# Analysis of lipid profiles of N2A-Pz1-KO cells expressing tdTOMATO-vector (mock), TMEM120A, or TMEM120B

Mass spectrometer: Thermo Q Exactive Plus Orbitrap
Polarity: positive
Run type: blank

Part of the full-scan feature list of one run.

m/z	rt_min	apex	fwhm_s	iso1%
555.889	6.18	2.5e5	142	18
377.191	6.45	7.1e4	12	20
425.156	6.52	2.9e5	13	24
420.201	6.53	2.2e5	12	-
403.175	6.55	1.6e5	17	-
421.204	6.56	5.9e4	11	-
409.161	6.61	7.8e5	11	26
446.253	6.61	7.9e4	11	29
387.180	6.61	2.7e6	12	25
432.237	6.61	9.9e5	12	27
488.300	6.61	5.6e5	12	32
418.222	6.61	1.2e5	11	29
425.135	6.61	1.2e5	10	23
445.233	6.61	7.1e4	12	-
404.206	6.62	4.1e6	12	24
474.284	6.62	1.3e6	12	32
460.269	6.62	2.6e5	12	29
500.281	6.62	7.8e4	11	26
430.203	6.62	7.5e4	10	24
385.164	6.63	7.5e4	14	-
354.939	6.65	2.4e5	62	-
436.942	6.66	7.0e4	56	-
302.159	6.67	3.0e5	11	18
403.280	6.67	1.0e5	11	23
324.141	6.67	1.0e5	12	-
332.994	6.68	2.3e5	61	-
319.186	6.69	6.6e5	11	17
389.264	6.70	1.8e5	11	25
446.238	6.72	6.2e4	40	23
317.016	6.75	6.7e4	59	-
348.966	6.79	4.0e5	56	-
366.977	6.82	6.7e4	44	-
360.956	6.83	1.0e5	84	-
372.912	6.83	7.0e4	64	-
350.967	6.84	9.6e4	64	-
386.907	6.87	7.5e4	64	-
409.024	6.88	8.0e4	56	-
370.912	6.93	2.6e5	59	-
452.915	6.94	7.4e4	59	-
448.253	6.96	7.4e4	28	-
